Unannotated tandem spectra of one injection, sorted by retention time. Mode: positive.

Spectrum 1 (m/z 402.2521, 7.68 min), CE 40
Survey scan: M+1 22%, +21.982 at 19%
peak 402.2526 1.000
peak 334.9153 0.036
peak 331.2153 0.141
peak 326.2361 0.062
peak 314.2079 0.046
peak 313.2043 0.705
peak 300.9632 0.044
peak 295.1946 0.204
peak 283.1936 0.134
peak 148.0280 0.056
peak 130.0173 0.089
peak 97.9676 0.056
peak 90.9767 0.058
peak 56.9655 0.246

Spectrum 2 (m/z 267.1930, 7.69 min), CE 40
peak 267.1927 1.000
peak 216.7727 0.061
peak 144.9184 0.032
peak 136.0615 0.106
peak 132.0946 0.031
peak 109.1012 0.058
peak 105.0336 0.040
peak 98.9846 0.075
peak 95.0862 0.054
peak 93.0697 0.041
peak 83.0861 0.042
peak 81.0701 0.043
peak 62.9825 0.039

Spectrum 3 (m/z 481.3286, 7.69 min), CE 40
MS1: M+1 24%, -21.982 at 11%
peak 481.3332 1.000
peak 472.0818 0.009
peak 449.3372 0.029
peak 350.8927 0.015
peak 300.9492 0.017
peak 282.9037 0.014
peak 161.0489 0.009
peak 116.0392 0.008
peak 107.9133 0.010
peak 106.8603 0.010
peak 90.9768 0.011

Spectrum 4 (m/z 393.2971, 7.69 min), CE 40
peak 393.3029 1.000
peak 378.2627 0.095
peak 377.7599 0.357
peak 329.2099 0.058
peak 324.8940 0.071
peak 300.9722 0.112
peak 98.9760 0.033
peak 90.9766 0.040
peak 81.0515 0.026
peak 80.9480 0.031
peak 77.0815 0.028
peak 71.0318 0.026
peak 64.9779 0.069
peak 62.9828 0.028

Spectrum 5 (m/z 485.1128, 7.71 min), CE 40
peak 485.1130 1.000
peak 471.3798 0.041
peak 453.3701 0.153
peak 452.3597 0.059
peak 300.9747 0.035
peak 213.8997 0.026
peak 213.8664 0.142
peak 213.8293 0.037
peak 64.9783 0.026
peak 53.9301 0.084
peak 53.9268 0.105
peak 53.9231 0.023
peak 53.9020 0.027
peak 53.8996 0.036

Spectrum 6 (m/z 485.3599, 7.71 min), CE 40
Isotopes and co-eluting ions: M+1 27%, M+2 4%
peak 485.3640 1.000
peak 471.3827 0.010
peak 453.3692 0.046
peak 300.9776 0.020
peak 229.8557 0.007
peak 214.1497 0.008
peak 214.1248 0.080
peak 86.0968 0.006
peak 64.9781 0.007
peak 53.9302 0.016
peak 53.9268 0.030
peak 53.9230 0.007
peak 53.9022 0.007
peak 53.8999 0.008

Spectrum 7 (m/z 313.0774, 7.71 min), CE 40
peak 300.0621 0.149
peak 299.0615 1.000
peak 297.0462 0.068
peak 284.0308 0.029
peak 283.0300 0.237
peak 281.0506 0.112
peak 266.9989 0.204
peak 265.0200 0.060
peak 225.0432 0.027
peak 95.0861 0.035
peak 91.0578 0.041
peak 73.0474 0.089
peak 71.0861 0.041
peak 57.0706 0.051

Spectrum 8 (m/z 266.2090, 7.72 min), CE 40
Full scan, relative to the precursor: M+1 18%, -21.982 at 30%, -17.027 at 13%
peak 266.2091 1.000
peak 258.0737 0.008
peak 95.9399 0.007
peak 93.0704 0.011
peak 81.0702 0.011
peak 79.0546 0.008
peak 50.9616 0.006

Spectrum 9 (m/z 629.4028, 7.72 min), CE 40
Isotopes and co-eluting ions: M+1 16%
peak 629.4001 1.000
peak 300.9896 0.035
peak 300.9492 0.071
peak 249.1747 0.042
peak 145.8783 0.038

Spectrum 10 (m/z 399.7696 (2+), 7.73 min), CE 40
peak 479.3328 0.374
peak 478.3290 0.889
peak 340.2245 0.168
peak 339.2206 1.000
peak 338.2084 0.122
peak 337.2048 0.152
peak 321.2102 0.589
peak 320.1983 0.130
peak 319.1941 0.205
peak 313.2042 0.151
peak 163.0155 0.223
peak 125.0000 0.204
peak 86.0970 0.537
peak 56.9656 0.223

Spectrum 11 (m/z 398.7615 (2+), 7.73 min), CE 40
peak 479.3318 0.147
peak 478.3285 1.000
peak 339.2203 0.448
peak 337.2043 0.568
peak 321.2091 0.281
peak 320.1974 0.135
peak 319.1940 0.807
peak 313.2055 0.126
peak 262.9224 0.132
peak 163.0155 0.224
peak 124.9999 0.191
peak 86.0968 0.558
peak 64.9780 0.116
peak 56.9655 0.182

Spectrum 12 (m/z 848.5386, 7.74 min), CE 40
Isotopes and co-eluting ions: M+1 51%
peak 780.5507 1.000
peak 773.0936 0.116
peak 721.4770 0.250
peak 597.4870 0.170
peak 523.1732 0.181
peak 300.9680 0.365
peak 232.9484 0.147
peak 173.9785 0.104
peak 146.9818 0.631
peak 86.0968 0.371

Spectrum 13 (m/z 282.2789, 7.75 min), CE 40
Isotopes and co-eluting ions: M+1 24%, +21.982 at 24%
peak 282.2766 1.000
peak 265.2509 0.030
peak 264.2684 0.056
peak 252.2688 0.040
peak 97.1015 0.043
peak 95.0860 0.047
peak 93.0703 0.040
peak 83.0860 0.069
peak 81.0704 0.061
peak 69.0706 0.085
peak 67.0549 0.049
peak 57.0706 0.046
peak 56.0503 0.050
peak 55.0550 0.077

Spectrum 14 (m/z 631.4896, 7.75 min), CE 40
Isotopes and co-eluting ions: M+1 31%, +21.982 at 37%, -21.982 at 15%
peak 631.4927 1.000
peak 300.9793 0.095
peak 119.1142 0.022
peak 98.9846 0.022
peak 64.9839 0.022

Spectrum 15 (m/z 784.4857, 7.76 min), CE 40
peak 725.4988 0.067
peak 601.5056 0.059
peak 462.2062 0.034
peak 461.2036 0.799
peak 430.2083 0.037
peak 300.9634 0.031
peak 184.0733 1.000
peak 146.9817 0.155
peak 142.9479 0.094
peak 124.9999 0.175
peak 124.9376 0.379
peak 86.0969 0.300
peak 71.0736 0.039
peak 60.0816 0.030

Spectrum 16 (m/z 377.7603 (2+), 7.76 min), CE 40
peak 377.7606 1.000
peak 354.2302 0.053
peak 345.2407 0.110
peak 336.2234 0.046
peak 313.2134 0.042
peak 283.1946 0.093
peak 215.3161 0.119
peak 158.9968 0.056
peak 98.9758 0.085
peak 97.0287 0.051
peak 85.0289 0.042
peak 71.0861 0.053
peak 57.0707 0.104
peak 56.9656 0.094

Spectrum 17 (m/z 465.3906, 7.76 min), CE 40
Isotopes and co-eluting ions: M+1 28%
peak 465.3906 1.000
peak 433.3447 0.068
peak 425.1544 0.041
peak 418.0345 0.028
peak 300.9627 0.086
peak 124.9370 0.046
peak 95.0861 0.029
peak 86.0970 0.050
peak 81.0701 0.028
peak 64.9781 0.030

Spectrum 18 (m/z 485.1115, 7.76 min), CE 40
peak 485.1134 1.000
peak 471.3770 0.038
peak 453.3710 0.150
peak 452.3553 0.051
peak 300.9666 0.062
peak 213.9348 0.025
peak 213.9000 0.043
peak 213.8647 0.131
peak 213.8267 0.031
peak 90.9763 0.024
peak 53.9300 0.081
peak 53.9267 0.101
peak 53.9021 0.024
peak 53.8996 0.041

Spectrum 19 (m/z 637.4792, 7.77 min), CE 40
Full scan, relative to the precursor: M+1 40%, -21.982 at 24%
peak 637.4811 1.000
peak 300.9680 0.051
peak 286.7016 0.017
peak 133.9195 0.021
peak 93.0703 0.017
peak 67.0548 0.014

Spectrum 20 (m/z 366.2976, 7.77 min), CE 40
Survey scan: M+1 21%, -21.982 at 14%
peak 353.2169 0.090
peak 352.2188 1.000
peak 348.2602 0.101
peak 338.2378 0.298
peak 334.2047 0.338
peak 320.2392 0.113
peak 300.9597 0.633
peak 242.1077 0.225
peak 224.0962 0.114
peak 220.9351 0.113
peak 90.9769 0.183
peak 84.9603 0.104
peak 67.0546 0.087
peak 56.9654 0.148

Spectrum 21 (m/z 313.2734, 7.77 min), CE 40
peak 313.2735 0.144
peak 300.9800 0.041
peak 300.0620 0.223
peak 299.2571 0.046
peak 299.0612 1.000
peak 297.0454 0.073
peak 284.0318 0.042
peak 283.0298 0.227
peak 281.0506 0.121
peak 266.9987 0.178
peak 265.0189 0.038
peak 73.0474 0.090
peak 71.0862 0.041
peak 57.0705 0.056

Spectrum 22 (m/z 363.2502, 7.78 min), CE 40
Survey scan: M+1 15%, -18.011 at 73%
peak 363.2503 1.000
peak 336.2220 0.051
peak 318.2163 0.023
peak 300.9865 0.008
peak 300.9461 0.012
peak 297.0634 0.013
peak 244.1398 0.008
peak 226.9752 0.009
peak 226.9514 0.131
peak 165.0523 0.031
peak 158.9641 0.173
peak 90.9771 0.327
peak 84.9601 0.013
peak 56.9655 0.010

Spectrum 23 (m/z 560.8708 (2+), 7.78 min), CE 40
peak 517.3290 0.206
peak 501.2581 0.070
peak 499.3144 0.063
peak 424.8948 0.088
peak 356.9092 0.088
peak 300.9711 0.094
peak 288.9221 1.000
peak 220.9348 0.561
peak 213.4770 0.080
peak 213.4393 0.201
peak 104.1071 0.115
peak 95.0857 0.102
peak 90.9771 0.610
peak 81.0703 0.078

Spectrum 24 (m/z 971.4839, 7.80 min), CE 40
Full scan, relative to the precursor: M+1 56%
peak 903.4989 0.743
peak 300.9817 0.389
peak 300.9265 0.244
peak 286.9897 1.000
peak 124.8498 0.142
peak 83.8939 0.110

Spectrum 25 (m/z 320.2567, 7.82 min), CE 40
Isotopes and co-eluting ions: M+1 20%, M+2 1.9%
peak 300.9837 1.000
peak 300.9409 0.667
peak 287.1475 0.203
peak 261.1154 0.244
peak 135.1496 0.188
peak 116.0026 0.193
peak 73.0468 0.178
peak 55.9887 0.192

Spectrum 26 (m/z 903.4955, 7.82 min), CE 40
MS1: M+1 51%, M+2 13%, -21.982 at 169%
peak 903.4966 0.451
peak 461.2027 0.076
peak 305.0012 0.045
peak 286.9902 1.000
peak 268.9795 0.056
peak 214.1294 0.030
peak 214.1032 0.060
peak 142.9481 0.026
peak 124.9375 0.065

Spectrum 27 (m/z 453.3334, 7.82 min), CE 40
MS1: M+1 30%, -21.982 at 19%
peak 453.3327 1.000
peak 421.2714 0.012
peak 318.2089 0.005
peak 317.2065 0.041
peak 300.9869 0.007
peak 300.9506 0.009
peak 215.8129 0.011
peak 215.7864 0.029
peak 198.9888 0.005
peak 189.0516 0.007
peak 188.0446 0.084

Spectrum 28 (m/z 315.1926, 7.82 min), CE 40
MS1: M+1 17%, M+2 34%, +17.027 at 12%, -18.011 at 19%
peak 315.1926 1.000
peak 302.1636 0.303
peak 301.0590 0.123
peak 285.0282 0.036
peak 284.1531 0.589
peak 282.9048 0.030
peak 274.1689 0.213
peak 256.1582 0.329
peak 238.1487 0.025
peak 215.2728 0.050
peak 215.2466 0.038
peak 102.9706 0.046
peak 84.9602 0.611
peak 56.9656 0.041

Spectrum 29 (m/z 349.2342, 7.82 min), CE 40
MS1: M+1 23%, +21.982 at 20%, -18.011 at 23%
peak 349.2334 1.000
peak 336.2158 0.065
peak 335.2069 0.244
peak 317.2069 0.073
peak 317.1754 0.059
peak 300.9579 0.045
peak 280.8902 0.015
peak 258.9436 0.015
peak 215.0494 0.158
peak 215.0240 0.027
peak 84.9602 0.036
peak 82.9452 0.035
peak 64.9783 0.018
peak 56.9655 0.021

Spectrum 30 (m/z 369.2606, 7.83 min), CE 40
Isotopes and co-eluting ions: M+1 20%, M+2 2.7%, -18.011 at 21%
peak 369.2609 1.000
peak 355.1785 0.010
peak 300.9639 0.007
peak 147.1169 0.006
peak 109.1015 0.007
peak 105.0702 0.005
peak 95.0860 0.007

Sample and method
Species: Triticum aestivum
MS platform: Thermo Q Exactive HF-X Orbitrap
Method: positive polarity, C18
Strain: Zhengmai 7698
Extract: 80% methanol
Material: grain
Run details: cultivar: ZM7698; sample source: wheat grains
Data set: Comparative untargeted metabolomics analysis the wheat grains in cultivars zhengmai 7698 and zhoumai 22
